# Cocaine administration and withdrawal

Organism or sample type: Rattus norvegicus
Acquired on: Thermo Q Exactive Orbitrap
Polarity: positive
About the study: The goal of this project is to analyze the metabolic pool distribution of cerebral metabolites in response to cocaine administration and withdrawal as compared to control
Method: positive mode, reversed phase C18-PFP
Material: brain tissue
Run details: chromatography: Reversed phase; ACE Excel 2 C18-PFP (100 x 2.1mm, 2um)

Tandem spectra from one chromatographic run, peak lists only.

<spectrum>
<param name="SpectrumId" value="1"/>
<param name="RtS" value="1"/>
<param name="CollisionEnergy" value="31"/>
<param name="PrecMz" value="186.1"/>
<mz_array>77.1 95.1 104.2 110.1 111.2 120.1 123.1 139.1 140.1 143.0 149.1 151.2 157.1 158.1 167.1 168.2 169.1 170.0</mz_array>
<intensity_array>0.057 0.091 0.102 0.312 0.048 0.154 0.245 0.142 0.070 0.203 0.055 0.115 0.156 0.046 0.604 0.382 0.990 1.000</intensity_array>
</spectrum>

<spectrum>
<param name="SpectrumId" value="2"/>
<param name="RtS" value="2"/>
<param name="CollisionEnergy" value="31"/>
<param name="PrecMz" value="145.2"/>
<mz_array>85.2 86.2 99.1 103.2 127.0</mz_array>
<intensity_array>0.651 0.046 0.220 0.042 1.000</intensity_array>
</spectrum>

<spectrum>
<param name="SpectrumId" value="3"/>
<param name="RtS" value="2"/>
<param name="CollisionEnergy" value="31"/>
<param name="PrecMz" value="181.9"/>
<mz_array>133.1 134.2 135.1 136.1 154.2 163.2 164.0</mz_array>
<intensity_array>0.485 1.000 0.417 0.071 0.076 0.116 0.219</intensity_array>
</spectrum>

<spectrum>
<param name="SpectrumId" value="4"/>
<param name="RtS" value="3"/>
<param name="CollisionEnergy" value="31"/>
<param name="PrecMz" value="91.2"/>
<mz_array>72.6 73.2</mz_array>
<intensity_array>0.102 1.000</intensity_array>
</spectrum>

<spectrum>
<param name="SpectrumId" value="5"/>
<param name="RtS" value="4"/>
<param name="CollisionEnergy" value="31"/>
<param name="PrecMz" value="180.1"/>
<mz_array>105.1 132.1 133.1 134.2 135.1 137.1 151.0 152.1 161.1 162.0 163.2</mz_array>
<intensity_array>0.057 0.057 0.534 0.693 0.213 0.041 0.128 0.257 0.157 0.392 1.000</intensity_array>
</spectrum>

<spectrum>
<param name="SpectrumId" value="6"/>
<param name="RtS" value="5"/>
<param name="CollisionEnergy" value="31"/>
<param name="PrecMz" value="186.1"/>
<mz_array>77.2 95.0 104.1 110.2 120.1 123.3 139.1 140.1 142.9 151.2 157.1 158.2 167.1 168.2 169.1 170.0</mz_array>
<intensity_array>0.059 0.096 0.099 0.277 0.115 0.170 0.109 0.051 0.167 0.102 0.106 0.055 0.617 0.351 0.893 1.000</intensity_array>
</spectrum>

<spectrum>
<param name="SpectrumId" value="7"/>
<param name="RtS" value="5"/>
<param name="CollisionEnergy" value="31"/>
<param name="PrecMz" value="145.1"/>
<mz_array>85.2 86.2 99.1 103.1 127.0</mz_array>
<intensity_array>0.644 0.044 0.208 0.045 1.000</intensity_array>
</spectrum>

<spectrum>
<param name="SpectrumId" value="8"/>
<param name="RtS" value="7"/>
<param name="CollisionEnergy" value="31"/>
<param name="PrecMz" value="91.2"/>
<mz_array>73.1</mz_array>
<intensity_array>1.000</intensity_array>
</spectrum>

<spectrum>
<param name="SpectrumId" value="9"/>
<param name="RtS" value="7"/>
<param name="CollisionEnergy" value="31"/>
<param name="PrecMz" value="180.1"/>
<mz_array>105.1 132.1 133.1 134.2 135.2 138.2 145.1 146.9 150.2 151.0 152.2 161.2 162.1 163.1</mz_array>
<intensity_array>0.050 0.081 0.606 0.651 0.163 0.050 0.047 0.047 0.050 0.169 0.278 0.195 0.522 1.000</intensity_array>
</spectrum>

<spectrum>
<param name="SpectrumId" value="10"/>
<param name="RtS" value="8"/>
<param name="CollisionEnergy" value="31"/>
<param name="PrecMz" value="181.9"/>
<mz_array>133.1 134.2 135.1 136.2 153.1 154.1 163.1 164.0</mz_array>
<intensity_array>0.531 1.000 0.445 0.067 0.043 0.089 0.123 0.261</intensity_array>
</spectrum>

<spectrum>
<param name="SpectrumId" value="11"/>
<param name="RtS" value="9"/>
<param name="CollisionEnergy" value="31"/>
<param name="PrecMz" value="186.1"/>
<mz_array>77.1 95.1 104.1 110.1 111.2 120.1 123.2 139.1 140.2 142.9 149.1 151.2 157.1 167.1 168.3 169.0 170.1</mz_array>
<intensity_array>0.048 0.070 0.103 0.299 0.041 0.120 0.189 0.119 0.056 0.167 0.051 0.100 0.122 0.528 0.325 0.850 1.000</intensity_array>
</spectrum>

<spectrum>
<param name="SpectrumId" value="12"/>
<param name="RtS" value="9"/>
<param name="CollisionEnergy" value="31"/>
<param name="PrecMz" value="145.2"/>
<mz_array>85.1 86.2 99.1 102.0 103.2 127.0</mz_array>
<intensity_array>0.671 0.042 0.208 0.045 0.047 1.000</intensity_array>
</spectrum>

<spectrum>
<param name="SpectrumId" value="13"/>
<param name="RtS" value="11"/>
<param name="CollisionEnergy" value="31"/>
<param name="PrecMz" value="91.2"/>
<mz_array>73.1</mz_array>
<intensity_array>1.000</intensity_array>
</spectrum>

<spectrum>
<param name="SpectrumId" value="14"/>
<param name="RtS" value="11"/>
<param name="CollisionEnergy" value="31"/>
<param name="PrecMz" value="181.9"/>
<mz_array>133.2 134.2 135.1 136.1 154.2 162.0 163.2 164.0</mz_array>
<intensity_array>0.490 1.000 0.395 0.069 0.074 0.047 0.156 0.231</intensity_array>
</spectrum>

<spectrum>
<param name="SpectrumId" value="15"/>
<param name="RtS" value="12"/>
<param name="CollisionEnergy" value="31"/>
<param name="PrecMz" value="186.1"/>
<mz_array>77.0 95.1 104.1 110.0 111.2 120.0 123.2 139.2 140.1 143.1 149.1 151.2 157.1 158.2 167.1 168.4 169.1 170.1</mz_array>
<intensity_array>0.072 0.095 0.118 0.246 0.042 0.125 0.189 0.103 0.049 0.176 0.058 0.116 0.136 0.053 0.526 0.488 0.650 1.000</intensity_array>
</spectrum>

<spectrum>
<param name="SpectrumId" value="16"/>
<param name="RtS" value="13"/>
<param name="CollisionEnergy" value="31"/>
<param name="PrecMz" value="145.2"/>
<mz_array>85.1 86.2 98.4 99.1 102.0 103.2 127.0</mz_array>
<intensity_array>0.737 0.049 0.052 0.198 0.054 0.054 1.000</intensity_array>
</spectrum>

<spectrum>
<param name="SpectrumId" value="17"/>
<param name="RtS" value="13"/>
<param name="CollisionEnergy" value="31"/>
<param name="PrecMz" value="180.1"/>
<mz_array>105.0 132.1 133.1 134.1 135.2 151.0 152.1 161.1 162.1 163.0</mz_array>
<intensity_array>0.042 0.055 0.513 0.672 0.186 0.118 0.235 0.201 0.472 1.000</intensity_array>
</spectrum>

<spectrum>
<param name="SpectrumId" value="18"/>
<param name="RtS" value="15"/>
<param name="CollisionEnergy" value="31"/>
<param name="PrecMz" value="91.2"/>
<mz_array>72.5 73.2</mz_array>
<intensity_array>0.142 1.000</intensity_array>
</spectrum>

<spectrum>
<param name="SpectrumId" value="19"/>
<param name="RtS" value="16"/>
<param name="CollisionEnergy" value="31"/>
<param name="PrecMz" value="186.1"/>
<mz_array>77.1 95.0 104.2 110.1 120.1 123.1 139.1 140.2 143.0 149.1 151.2 157.1 158.2 167.1 168.3 169.1 170.0</mz_array>
<intensity_array>0.063 0.109 0.093 0.223 0.149 0.183 0.104 0.040 0.195 0.042 0.103 0.109 0.045 0.532 0.347 0.824 1.000</intensity_array>
</spectrum>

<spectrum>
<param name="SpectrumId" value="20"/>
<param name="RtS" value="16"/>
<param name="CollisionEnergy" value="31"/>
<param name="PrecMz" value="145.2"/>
<mz_array>85.1 86.2 99.1 103.2 127.0</mz_array>
<intensity_array>0.708 0.046 0.222 0.048 1.000</intensity_array>
</spectrum>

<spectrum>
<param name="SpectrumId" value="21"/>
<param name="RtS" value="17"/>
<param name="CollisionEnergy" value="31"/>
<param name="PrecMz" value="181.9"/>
<mz_array>133.2 134.1 135.1 136.2 154.1 163.1 164.0</mz_array>
<intensity_array>0.493 1.000 0.484 0.073 0.097 0.128 0.254</intensity_array>
</spectrum>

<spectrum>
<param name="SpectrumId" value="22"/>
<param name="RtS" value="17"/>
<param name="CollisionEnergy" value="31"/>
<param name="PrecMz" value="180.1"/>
<mz_array>123.0 132.2 133.1 134.1 135.1 151.0 152.2 161.1 162.1 163.1</mz_array>
<intensity_array>0.041 0.067 0.611 0.863 0.197 0.134 0.212 0.128 0.501 1.000</intensity_array>
</spectrum>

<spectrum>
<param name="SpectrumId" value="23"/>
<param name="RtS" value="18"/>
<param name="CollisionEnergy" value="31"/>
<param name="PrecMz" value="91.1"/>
<mz_array>73.1</mz_array>
<intensity_array>1.000</intensity_array>
</spectrum>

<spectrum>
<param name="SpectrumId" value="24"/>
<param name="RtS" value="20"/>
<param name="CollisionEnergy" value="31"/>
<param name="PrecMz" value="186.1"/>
<mz_array>77.1 95.1 104.2 110.2 111.2 120.1 123.2 138.2 139.1 140.2 143.0 149.1 151.2 157.1 158.2 167.1 168.3 169.1 170.0</mz_array>
<intensity_array>0.067 0.099 0.098 0.230 0.045 0.122 0.207 0.042 0.095 0.065 0.195 0.051 0.128 0.116 0.048 0.518 0.361 1.000 0.991</intensity_array>
</spectrum>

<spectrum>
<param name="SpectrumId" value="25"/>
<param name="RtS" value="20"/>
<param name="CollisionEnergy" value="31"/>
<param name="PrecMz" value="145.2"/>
<mz_array>85.1 86.1 99.1 102.0 103.1 126.2 127.1</mz_array>
<intensity_array>0.728 0.044 0.221 0.042 0.047 0.042 1.000</intensity_array>
</spectrum>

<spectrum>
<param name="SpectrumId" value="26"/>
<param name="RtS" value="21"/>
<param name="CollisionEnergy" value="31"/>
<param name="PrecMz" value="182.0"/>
<mz_array>133.2 134.2 135.1 136.1 153.1 154.2 163.2 164.0</mz_array>
<intensity_array>0.491 1.000 0.412 0.057 0.041 0.060 0.133 0.244</intensity_array>
</spectrum>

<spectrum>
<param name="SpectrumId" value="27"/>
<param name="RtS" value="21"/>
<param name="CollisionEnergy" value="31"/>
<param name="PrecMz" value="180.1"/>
<mz_array>105.0 132.2 133.1 134.1 135.2 138.2 145.1 151.1 152.1 161.1 162.0 163.1</mz_array>
<intensity_array>0.060 0.063 0.567 0.672 0.200 0.058 0.050 0.166 0.282 0.212 0.464 1.000</intensity_array>
</spectrum>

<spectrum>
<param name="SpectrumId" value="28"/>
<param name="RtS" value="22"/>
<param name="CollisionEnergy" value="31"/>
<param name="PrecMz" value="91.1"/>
<mz_array>72.1 73.1</mz_array>
<intensity_array>0.083 1.000</intensity_array>
</spectrum>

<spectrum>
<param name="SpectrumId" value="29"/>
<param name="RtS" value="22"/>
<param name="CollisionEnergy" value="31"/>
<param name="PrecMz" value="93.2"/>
<mz_array>57.2 75.1</mz_array>
<intensity_array>0.137 1.000</intensity_array>
</spectrum>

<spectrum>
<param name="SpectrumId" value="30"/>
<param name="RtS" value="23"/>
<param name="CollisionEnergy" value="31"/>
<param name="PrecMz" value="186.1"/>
<mz_array>77.0 95.1 104.1 110.1 111.2 120.1 123.2 126.2 139.1 140.2 142.9 149.1 151.1 153.1 157.2 158.1 167.0 168.3 169.1 170.0</mz_array>
<intensity_array>0.067 0.098 0.117 0.325 0.052 0.148 0.198 0.051 0.127 0.059 0.226 0.058 0.129 0.048 0.171 0.049 0.683 0.320 0.969 1.000</intensity_array>
</spectrum>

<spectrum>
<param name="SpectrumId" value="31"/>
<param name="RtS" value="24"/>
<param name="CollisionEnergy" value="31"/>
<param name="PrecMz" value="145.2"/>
<mz_array>85.1 86.1 98.3 99.1 102.0 103.1 127.1</mz_array>
<intensity_array>0.662 0.052 0.041 0.208 0.046 0.053 1.000</intensity_array>
</spectrum>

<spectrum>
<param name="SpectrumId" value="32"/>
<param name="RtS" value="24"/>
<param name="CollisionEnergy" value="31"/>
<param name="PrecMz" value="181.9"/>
<mz_array>133.1 134.1 135.1 136.1 154.2 163.2 164.0</mz_array>
<intensity_array>0.498 1.000 0.467 0.057 0.068 0.138 0.267</intensity_array>
</spectrum>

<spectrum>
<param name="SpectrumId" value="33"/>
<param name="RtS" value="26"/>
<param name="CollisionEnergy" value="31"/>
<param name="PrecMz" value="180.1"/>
<mz_array>105.2 132.2 133.1 134.1 135.2 138.2 151.1 152.1 161.0 162.1 163.1</mz_array>
<intensity_array>0.040 0.060 0.517 0.578 0.140 0.047 0.146 0.230 0.174 0.373 1.000</intensity_array>
</spectrum>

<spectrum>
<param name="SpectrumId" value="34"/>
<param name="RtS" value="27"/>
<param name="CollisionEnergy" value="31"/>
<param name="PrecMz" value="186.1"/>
<mz_array>77.1 95.0 104.1 110.1 120.1 123.2 139.1 140.1 143.1 149.2 151.2 153.0 157.1 158.1 167.1 168.2 169.0 170.1</mz_array>
<intensity_array>0.063 0.087 0.094 0.268 0.130 0.210 0.105 0.046 0.144 0.049 0.110 0.042 0.150 0.052 0.522 0.323 0.796 1.000</intensity_array>
</spectrum>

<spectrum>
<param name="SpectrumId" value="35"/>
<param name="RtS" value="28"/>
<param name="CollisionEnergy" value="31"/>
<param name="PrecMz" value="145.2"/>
<mz_array>85.1 86.1 99.1 102.0 103.1 127.0</mz_array>
<intensity_array>0.689 0.043 0.188 0.043 0.045 1.000</intensity_array>
</spectrum>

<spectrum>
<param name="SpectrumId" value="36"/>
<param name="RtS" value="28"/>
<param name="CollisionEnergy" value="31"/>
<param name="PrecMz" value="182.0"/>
<mz_array>133.1 134.2 135.1 136.1 153.1 154.2 162.1 163.2 164.0</mz_array>
<intensity_array>0.469 1.000 0.401 0.067 0.043 0.070 0.041 0.134 0.330</intensity_array>
</spectrum>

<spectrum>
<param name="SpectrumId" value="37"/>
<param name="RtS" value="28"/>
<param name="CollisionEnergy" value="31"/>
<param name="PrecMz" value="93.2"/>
<mz_array>57.2 75.1 85.2</mz_array>
<intensity_array>0.133 1.000 0.117</intensity_array>
</spectrum>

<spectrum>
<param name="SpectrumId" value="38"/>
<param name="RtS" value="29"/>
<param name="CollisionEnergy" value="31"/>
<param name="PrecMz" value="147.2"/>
<mz_array>72.1 75.1 112.1 129.1 130.2</mz_array>
<intensity_array>0.490 0.259 0.111 1.000 0.121</intensity_array>
</spectrum>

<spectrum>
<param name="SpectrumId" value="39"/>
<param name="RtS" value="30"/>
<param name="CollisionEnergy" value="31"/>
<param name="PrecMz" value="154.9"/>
<mz_array>81.2 93.1 95.2 97.1 99.2 108.1 109.1 110.1 111.1 112.1 113.2 122.1 126.1 127.1 136.0 137.1 138.1 145.8</mz_array>
<intensity_array>0.049 0.263 0.159 0.057 0.051 0.057 0.474 0.141 0.064 0.048 0.118 0.276 0.109 0.151 0.612 1.000 0.053 0.046</intensity_array>
</spectrum>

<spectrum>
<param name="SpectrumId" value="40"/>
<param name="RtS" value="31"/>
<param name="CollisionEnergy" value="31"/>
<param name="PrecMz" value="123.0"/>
<mz_array>57.1 67.1 79.0 81.1 95.0 105.1 123.2</mz_array>
<intensity_array>0.195 0.075 0.352 1.000 0.412 0.055 0.062</intensity_array>
</spectrum>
